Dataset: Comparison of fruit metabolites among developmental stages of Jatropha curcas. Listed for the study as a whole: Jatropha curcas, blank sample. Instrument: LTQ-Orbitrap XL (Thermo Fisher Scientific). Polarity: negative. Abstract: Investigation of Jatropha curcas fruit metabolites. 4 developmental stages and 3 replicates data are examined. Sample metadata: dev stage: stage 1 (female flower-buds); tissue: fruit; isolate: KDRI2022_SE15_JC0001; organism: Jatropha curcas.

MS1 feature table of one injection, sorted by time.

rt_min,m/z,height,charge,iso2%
50.35,519.335,1.0e6,1,11
50.35,449.311,6.3e5,1,-
50.35,808.477,3.5e5,-,-
50.35,375.293,2.3e5,-,-
50.35,619.326,1.9e5,-,-
50.38,583.351,1.2e6,1,-
50.38,394.107,7.9e5,-,-
50.38,752.415,7.3e5,1,-
50.38,505.374,3.3e5,1,-
50.38,565.340,3.2e5,1,-
50.38,756.373,2.4e5,-,-
50.38,453.270,1.9e5,1,-
50.38,690.575,1.5e5,1,-
50.38,826.433,1.4e5,-,-
50.38,641.571,1.4e5,-,-
50.41,325.183,7.0e5,-,-
50.41,689.584,4.4e5,-,-
50.41,322.122,2.0e5,-,-
50.44,305.115,2.1e5,-,-
50.47,421.225,3.6e5,1,-
50.56,348.094,1.4e5,-,-
50.59,1034.843,2.9e5,-,-
50.86,271.227,7.2e5,1,-
50.92,953.746,4.9e5,1,21
50.92,1027.765,1.9e5,1,30
50.92,576.322,1.6e5,-,-
50.95,723.552,1.1e6,-,-
50.95,849.521,3.9e5,1,14
50.95,513.301,2.6e5,1,-
50.95,641.462,2.0e5,1,-
51.01,520.339,1.7e5,-,-
51.04,348.108,1.5e5,-,-
51.19,888.450,3.2e5,-,-
51.19,1138.717,2.9e5,-,-
51.25,1033.840,4.4e5,-,-
51.31,724.555,4.7e5,-,-
51.31,429.212,1.5e5,-,-
51.34,581.298,9.2e5,1,7
51.37,297.243,5.3e5,1,-
51.37,520.339,1.7e5,-,-
51.40,889.452,1.8e5,-,-
51.40,348.108,1.7e5,-,-
51.40,348.094,1.5e5,-,-
51.43,809.480,1.8e5,-,-
51.55,441.279,4.5e5,-,-
51.55,1139.720,2.3e5,-,-
51.55,868.444,1.7e5,-,-
51.70,517.259,1.5e5,-,-
51.70,257.175,1.4e5,-,-
51.73,497.342,2.1e5,-,-
51.82,397.226,1.2e6,1,-
51.82,515.298,1.4e5,-,-
51.85,439.282,1.2e6,-,-
52.15,495.345,4.8e5,-,-
52.15,440.286,2.4e5,-,-
52.15,825.585,2.4e5,1,47
52.18,507.107,7.2e5,1,-
52.33,704.567,5.1e5,1,-
52.48,778.585,4.0e5,1,-
52.48,601.344,1.7e5,-,-
52.60,438.930,2.3e5,-,-
52.60,624.278,2.0e5,-,-
52.63,757.314,8.8e5,1,67
52.63,441.251,2.4e5,1,-
52.66,679.337,2.3e5,-,-
52.69,625.271,4.9e5,1,21
52.69,520.339,1.5e5,-,-
52.72,623.274,6.7e5,-,-
52.75,584.354,1.4e5,-,-
53.05,1179.430,9.7e5,-,-
53.08,600.341,5.9e5,-,-
53.41,293.178,9.8e5,1,-
53.41,1051.284,1.8e5,-,-
53.99,576.322,1.5e5,-,-
54.02,411.310,1.6e5,-,-
54.20,1069.659,1.5e5,-,-
54.26,865.531,1.6e5,-,-
54.53,1068.657,1.8e5,-,-
54.62,535.065,4.0e5,1,-
54.71,520.339,1.4e5,-,-
54.83,938.558,3.2e5,-,-
54.86,325.183,5.0e5,-,-
54.98,863.536,8.8e5,-,-
54.98,862.543,7.6e5,-,-
55.01,888.449,1.8e5,-,-
55.10,576.322,1.5e5,-,-
55.13,1233.837,2.0e5,1,40
55.34,1180.433,3.7e5,-,-
55.49,624.278,1.6e5,-,-
55.52,935.559,6.8e5,-,-
55.52,864.540,5.2e5,-,-
55.52,937.555,4.7e5,-,-
55.52,999.860,1.4e5,-,-
55.55,681.334,1.5e5,-,-
55.76,1302.964,2.3e5,1,-
56.19,888.462,1.5e5,-,-
56.55,647.340,1.6e5,-,-
56.67,936.561,4.4e5,-,-
56.91,449.311,1.1e6,-,-
56.91,505.373,7.0e5,-,-
56.91,477.324,3.9e5,-,-
56.91,836.616,3.2e5,-,-
